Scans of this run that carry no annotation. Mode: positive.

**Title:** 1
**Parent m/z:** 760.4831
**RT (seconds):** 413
mass/charge | INTENSITY
193.1229 | 0.10
227.1284 | 0.05
261.2191 | 0.11
267.1586 | 0.58
268.1580 | 0.04
335.2586 | 0.60
336.2608 | 0.07
435.2802 | 0.03
527.3755 | 0.36
528.3780 | 0.08
545.3828 | 1.00
546.3849 | 0.18
563.3923 | 0.20

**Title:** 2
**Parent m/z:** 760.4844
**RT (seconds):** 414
mass/charge | INTENSITY
145.1015 | 0.04
193.1195 | 0.07
261.2200 | 0.12
267.1589 | 0.73
268.1646 | 0.08
301.2560 | 0.04
335.2576 | 0.52
336.2635 | 0.08
421.2560 | 0.03
435.2744 | 0.03
527.3713 | 0.30
528.3737 | 0.05
545.3832 | 1.00
546.3853 | 0.21
563.3925 | 0.22
564.3948 | 0.04
587.3930 | 0.05

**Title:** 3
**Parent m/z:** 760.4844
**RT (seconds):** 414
mass/charge | INTENSITY
147.1156 | 0.04
193.1217 | 0.05
227.1284 | 0.08
261.2205 | 0.14
267.1580 | 0.68
267.1942 | 0.05
268.1633 | 0.05
285.1676 | 0.04
309.1681 | 0.03
335.2596 | 0.62
336.2611 | 0.10
453.3356 | 0.05
527.3726 | 0.41
528.3744 | 0.08
545.3857 | 1.00
546.3880 | 0.21
563.3922 | 0.18
564.3970 | 0.05
587.3913 | 0.04
671.4058 | 0.03
760.4867 | 0.03

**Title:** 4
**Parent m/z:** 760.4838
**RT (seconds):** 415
mass/charge | INTENSITY
193.1240 | 0.08
227.1280 | 0.04
261.2200 | 0.10
267.1581 | 0.62
268.1611 | 0.06
301.2485 | 0.03
335.2573 | 0.58
336.2569 | 0.13
527.3708 | 0.35
528.3796 | 0.04
545.3814 | 1.00
546.3904 | 0.17
563.3892 | 0.15
569.3878 | 0.03

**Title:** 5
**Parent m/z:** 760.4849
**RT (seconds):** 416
mass/charge | INTENSITY
193.1205 | 0.07
227.1237 | 0.03
243.2087 | 0.04
261.2191 | 0.11
267.1580 | 0.64
268.1561 | 0.06
283.1534 | 0.03
335.2569 | 0.53
336.2643 | 0.12
421.2582 | 0.03
527.3697 | 0.40
528.3686 | 0.05
545.3835 | 1.00
546.3803 | 0.21
563.3912 | 0.16
564.3943 | 0.04
587.3919 | 0.04
671.4129 | 0.03

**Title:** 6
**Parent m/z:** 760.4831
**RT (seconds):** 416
mass/charge | INTENSITY
193.1203 | 0.08
243.2036 | 0.04
261.2180 | 0.10
267.1577 | 0.76
267.1941 | 0.04
268.1632 | 0.07
283.1520 | 0.05
285.1682 | 0.04
335.2581 | 0.56
336.2610 | 0.08
421.2561 | 0.04
527.3713 | 0.36
528.3838 | 0.07
545.3823 | 1.00
546.3815 | 0.23
563.3933 | 0.22
564.3910 | 0.06
587.3895 | 0.04
671.4145 | 0.03

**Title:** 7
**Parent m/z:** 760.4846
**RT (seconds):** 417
mass/charge | INTENSITY
121.1028 | 0.06
193.1224 | 0.12
227.1266 | 0.04
261.2211 | 0.08
267.1585 | 0.71
268.1608 | 0.06
301.2469 | 0.03
335.2586 | 0.57
336.2650 | 0.08
421.2551 | 0.04
471.3533 | 0.04
527.3713 | 0.37
528.3747 | 0.09
545.3810 | 1.00
545.4771 | 0.03
546.3856 | 0.28
563.3929 | 0.22
564.3937 | 0.05
760.4832 | 0.05

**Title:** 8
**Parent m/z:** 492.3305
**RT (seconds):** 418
mass/charge | INTENSITY
125.0942 | 0.12
135.0808 | 0.04
135.1146 | 0.07
151.0751 | 0.62
151.1115 | 0.05
152.0751 | 0.04
159.1135 | 0.06
165.0916 | 0.04
173.1339 | 0.04
175.1094 | 0.05
175.1474 | 0.04
191.1060 | 1.00
192.1119 | 0.08
203.1008 | 0.04
205.1201 | 0.13
217.1649 | 0.04
271.1658 | 0.05
314.1809 | 0.04
407.2897 | 0.12
423.2903 | 0.08
475.3781 | 0.04
492.3307 | 0.10

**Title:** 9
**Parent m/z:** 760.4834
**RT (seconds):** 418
mass/charge | INTENSITY
193.1235 | 0.09
227.1292 | 0.04
261.2213 | 0.11
267.1586 | 0.77
301.1609 | 0.03
335.2573 | 0.56
336.2608 | 0.07
453.3296 | 0.04
527.3727 | 0.44
528.3809 | 0.07
545.3823 | 1.00
546.3830 | 0.21
563.3929 | 0.29
564.3962 | 0.04
623.4021 | 0.03

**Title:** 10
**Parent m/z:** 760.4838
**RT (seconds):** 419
mass/charge | INTENSITY
95.0869 | 0.05
193.1234 | 0.14
227.1262 | 0.12
243.2114 | 0.03
261.2188 | 0.09
267.1583 | 0.82
268.1618 | 0.08
335.2561 | 0.66
336.2564 | 0.10
453.3366 | 0.04
527.3729 | 0.38
528.3795 | 0.04
545.3806 | 1.00
546.3841 | 0.25
562.3941 | 0.03
563.3945 | 0.18
564.3967 | 0.04
587.3942 | 0.05

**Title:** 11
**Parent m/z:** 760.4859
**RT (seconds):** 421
mass/charge | INTENSITY
193.1257 | 0.06
227.1265 | 0.06
261.2219 | 0.09
267.1579 | 0.73
268.1665 | 0.07
283.1498 | 0.03
335.2563 | 0.51
336.2576 | 0.13
435.2681 | 0.03
527.3688 | 0.43
528.3787 | 0.08
544.3771 | 0.04
545.3804 | 1.00
545.4516 | 0.04
546.3823 | 0.26
562.3763 | 0.05
563.3950 | 0.24
564.3951 | 0.06
569.3748 | 0.04
587.3847 | 0.03

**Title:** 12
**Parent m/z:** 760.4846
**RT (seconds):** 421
mass/charge | INTENSITY
193.1240 | 0.09
227.1242 | 0.04
261.2218 | 0.08
267.1595 | 0.72
268.1618 | 0.06
309.1698 | 0.06
335.2581 | 0.54
336.2625 | 0.10
453.3360 | 0.04
527.3730 | 0.35
528.3739 | 0.07
544.3606 | 0.05
545.3811 | 1.00
545.4655 | 0.04
546.3841 | 0.23
562.3830 | 0.04
563.3894 | 0.20
564.3966 | 0.05

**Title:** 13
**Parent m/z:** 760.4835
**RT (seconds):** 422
mass/charge | INTENSITY
193.1233 | 0.06
227.1230 | 0.04
243.2092 | 0.04
261.2234 | 0.06
267.1591 | 0.55
268.1582 | 0.04
283.1478 | 0.03
335.2561 | 0.45
336.2624 | 0.12
527.3723 | 0.30
528.3795 | 0.06
543.3588 | 0.03
545.3828 | 1.00
545.4625 | 0.04
546.3837 | 0.20
562.3896 | 0.03
563.3918 | 0.22
564.3979 | 0.03

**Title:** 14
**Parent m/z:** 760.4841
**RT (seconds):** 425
mass/charge | INTENSITY
81.0349 | 0.05
193.1212 | 0.07
243.2147 | 0.05
261.2205 | 0.10
267.1582 | 0.65
267.2078 | 0.04
268.1633 | 0.04
284.1547 | 0.06
301.1616 | 0.04
335.2553 | 0.47
336.2675 | 0.06
435.2677 | 0.04
527.3727 | 0.23
528.3643 | 0.06
544.3749 | 0.06
545.3821 | 1.00
546.3850 | 0.19
562.3812 | 0.05
563.3879 | 0.23
564.3962 | 0.09
587.3871 | 0.04
671.4199 | 0.04

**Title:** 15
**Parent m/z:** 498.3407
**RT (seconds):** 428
mass/charge | INTENSITY
149.1292 | 0.06
159.1141 | 0.04
195.1367 | 0.07
269.1735 | 0.90
270.1768 | 0.03
463.3017 | 1.00
464.3065 | 0.16
498.3350 | 0.09

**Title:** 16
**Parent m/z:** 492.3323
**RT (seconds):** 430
mass/charge | INTENSITY
95.0471 | 0.06
107.0833 | 0.09
119.0853 | 0.04
121.1018 | 0.04
125.0939 | 0.12
145.0986 | 0.05
151.0748 | 1.00
152.0774 | 0.08
163.1136 | 0.04
165.0910 | 0.04
167.0717 | 0.09
175.1454 | 0.05
177.0891 | 0.04
191.1062 | 0.71
192.1105 | 0.06
205.1208 | 0.18
206.1274 | 0.04
217.1192 | 0.04
231.1388 | 0.07
245.1160 | 0.04
257.1581 | 0.04
492.3277 | 0.15

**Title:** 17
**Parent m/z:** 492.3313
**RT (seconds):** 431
mass/charge | INTENSITY
95.0507 | 0.08
107.0851 | 0.06
109.0989 | 0.04
121.1001 | 0.05
125.0938 | 0.05
135.1180 | 0.04
151.0742 | 1.00
152.0784 | 0.07
165.0897 | 0.10
167.0695 | 0.08
177.0920 | 0.04
189.0907 | 0.07
191.1057 | 0.73
192.1062 | 0.05
201.1669 | 0.05
205.1231 | 0.17
206.1269 | 0.04
217.1242 | 0.08
229.1205 | 0.04
301.1755 | 0.05
457.3640 | 0.05
492.3263 | 0.11

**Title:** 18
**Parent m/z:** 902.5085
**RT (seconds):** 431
mass/charge | INTENSITY
121.1031 | 0.03
173.1333 | 0.04
241.1960 | 0.03
283.1561 | 0.11
335.2570 | 0.28
336.2550 | 0.05
353.1617 | 0.04
427.1934 | 0.54
437.3363 | 0.03
529.3889 | 0.39
530.3926 | 0.04
543.3635 | 0.09
561.3737 | 0.05
595.3070 | 0.03
595.3612 | 0.05
659.4197 | 0.03
687.4155 | 0.24
688.4255 | 0.04
705.4156 | 1.00
706.4282 | 0.23
849.4655 | 0.03
902.5184 | 0.13

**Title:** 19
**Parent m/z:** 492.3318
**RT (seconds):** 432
mass/charge | INTENSITY
105.0686 | 0.05
109.1031 | 0.06
119.0859 | 0.04
125.0965 | 0.06
133.0997 | 0.05
135.1165 | 0.05
151.0748 | 1.00
163.1092 | 0.05
165.0905 | 0.06
167.0690 | 0.11
173.1299 | 0.04
177.0880 | 0.05
189.0901 | 0.05
191.1072 | 0.58
201.1622 | 0.05
205.1229 | 0.16
217.1201 | 0.06
231.1349 | 0.04
233.1558 | 0.04
257.1490 | 0.04
301.1887 | 0.05
492.3299 | 0.08

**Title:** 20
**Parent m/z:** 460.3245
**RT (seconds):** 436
mass/charge | INTENSITY
97.0295 | 0.12
109.0994 | 0.05
127.0380 | 0.12
135.1245 | 0.06
145.0510 | 0.09
149.0948 | 0.05
151.0755 | 0.05
173.0969 | 0.05
175.1440 | 0.06
177.0902 | 0.13
191.1064 | 0.09
263.2346 | 0.32
305.2445 | 0.05
371.2592 | 0.15
389.2666 | 0.27
407.2824 | 0.48
408.2864 | 0.06
409.2768 | 0.09
424.2930 | 0.05
425.2858 | 1.00
425.3415 | 0.09
426.2925 | 0.12

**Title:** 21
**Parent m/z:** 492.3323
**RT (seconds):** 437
mass/charge | INTENSITY
95.0869 | 0.04
107.0850 | 0.06
109.0996 | 0.05
147.1157 | 0.06
149.0946 | 0.05
149.1331 | 0.05
151.0750 | 1.00
152.0813 | 0.06
161.1351 | 0.07
167.0700 | 0.15
177.0904 | 0.05
191.1054 | 0.59
199.1447 | 0.06
205.1222 | 0.16
217.1203 | 0.07
233.1514 | 0.07
296.1745 | 0.06
313.1790 | 0.07
314.1833 | 0.19
315.1859 | 0.10
423.2845 | 0.05
492.3256 | 0.11

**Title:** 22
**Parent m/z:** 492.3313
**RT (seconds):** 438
mass/charge | INTENSITY
95.0844 | 0.08
105.0672 | 0.07
107.0834 | 0.10
109.1047 | 0.12
119.0832 | 0.08
125.0974 | 0.08
149.0946 | 0.07
151.0743 | 1.00
159.1150 | 0.10
161.1305 | 0.09
165.0907 | 0.12
167.0722 | 0.17
177.0919 | 0.11
191.1057 | 0.72
201.1656 | 0.09
205.1183 | 0.21
217.1212 | 0.08
313.1795 | 0.20
314.1812 | 0.33
315.1808 | 0.21
423.2827 | 0.09
492.3352 | 0.38

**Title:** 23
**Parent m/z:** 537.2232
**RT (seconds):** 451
mass/charge | INTENSITY
97.0815 | 0.02
137.0655 | 0.02
160.0993 | 0.01
193.0659 | 0.03
193.1507 | 0.03
208.8135 | 0.01
209.1511 | 0.02
215.9135 | 0.02
255.3018 | 0.02
282.1951 | 0.01
312.1567 | 0.01
325.1295 | 0.02
355.1748 | 0.03
357.0887 | 0.02
369.3186 | 0.02
387.3296 | 0.02
404.6909 | 0.01
463.1554 | 0.03
464.2693 | 0.02
519.2103 | 0.26
520.2231 | 0.06
537.2214 | 1.00

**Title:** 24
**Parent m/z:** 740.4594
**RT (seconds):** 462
mass/charge | INTENSITY
121.1079 | 0.03
133.1039 | 0.05
269.1738 | 0.39
270.1781 | 0.03
275.1993 | 0.43
276.2019 | 0.05
349.2370 | 0.17
543.3677 | 1.00
543.4301 | 0.05
543.4631 | 0.03
544.3704 | 0.21
561.3785 | 0.20
562.3879 | 0.05

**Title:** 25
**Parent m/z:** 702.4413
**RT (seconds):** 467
mass/charge | INTENSITY
123.1126 | 0.09
125.0944 | 0.04
171.1121 | 0.03
189.1105 | 0.12
227.1261 | 0.39
228.1316 | 0.06
243.2098 | 0.05
245.1365 | 1.00
245.1761 | 0.05
246.1447 | 0.08
261.2180 | 0.21
335.2567 | 0.68
335.2977 | 0.04
336.2553 | 0.06
353.2640 | 0.03
487.3575 | 0.06
505.3510 | 0.33
506.3515 | 0.08
523.3591 | 0.26
524.3601 | 0.03
702.4366 | 0.04

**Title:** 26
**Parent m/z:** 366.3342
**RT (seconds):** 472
mass/charge | INTENSITY
81.0706 | 0.03
83.0857 | 0.02
93.0695 | 0.02
95.0855 | 0.02
109.1026 | 0.03
121.0998 | 0.01
133.1022 | 0.02
135.1233 | 0.02
219.1757 | 0.01
257.2182 | 0.03
261.2212 | 0.03
307.2621 | 0.40
307.3080 | 0.03
308.2685 | 0.06
331.2372 | 0.02
331.2669 | 0.02
349.2026 | 0.01
366.3355 | 1.00

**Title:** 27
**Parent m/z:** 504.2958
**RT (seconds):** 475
mass/charge | INTENSITY
295.1684 | 0.13
313.1787 | 1.00
314.1825 | 0.11
487.2655 | 0.06

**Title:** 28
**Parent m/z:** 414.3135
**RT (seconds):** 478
mass/charge | INTENSITY
85.1062 | 0.05
109.1000 | 0.05
119.0852 | 0.05
121.0986 | 0.04
133.0865 | 0.10
161.1350 | 0.05
165.0902 | 0.12
209.1180 | 0.04
243.2110 | 0.09
247.1293 | 0.08
261.2210 | 0.18
262.2249 | 0.09
271.1541 | 1.00
272.1571 | 0.12
335.2573 | 0.19
336.2615 | 0.11
353.2666 | 0.13
379.2624 | 0.16
397.2966 | 0.33
397.3441 | 0.05
398.3007 | 0.06
414.3168 | 0.05

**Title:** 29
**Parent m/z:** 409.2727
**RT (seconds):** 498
mass/charge | INTENSITY
95.0479 | 0.08
95.0868 | 0.10
109.0661 | 0.07
119.0845 | 0.06
121.0648 | 0.08
133.1001 | 0.08
145.0989 | 0.12
147.1151 | 0.11
151.0750 | 0.09
157.0993 | 0.09
165.0896 | 0.20
175.1109 | 0.06
203.1427 | 0.10
207.1391 | 0.06
209.1524 | 0.07
221.1538 | 1.00
222.1551 | 0.09
229.1571 | 0.06
287.1978 | 0.07
329.2094 | 0.10
391.2586 | 0.12
409.2722 | 0.98

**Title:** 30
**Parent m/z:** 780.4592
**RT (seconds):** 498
mass/charge | INTENSITY
71.0496 | 0.03
81.1076 | 0.03
111.0041 | 0.03
139.0980 | 0.04
147.0823 | 0.04
153.0113 | 0.02
159.1277 | 0.05
184.0710 | 0.02
215.1289 | 0.02
231.1285 | 0.02
283.1516 | 0.02
307.1868 | 0.02
309.2249 | 0.02
316.7083 | 0.03
319.2144 | 0.03
324.0737 | 0.03
337.2708 | 0.02
354.2620 | 0.02
360.2360 | 0.03
519.3322 | 0.02
533.3649 | 0.02
780.4557 | 1.00

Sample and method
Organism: Euphorbia hirta
MS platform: Maxis II q-TOF
Preparation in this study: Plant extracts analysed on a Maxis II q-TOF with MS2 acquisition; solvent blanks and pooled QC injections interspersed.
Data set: Various plant parts
Keywords: Euphorbia, LC-MS
MassIVE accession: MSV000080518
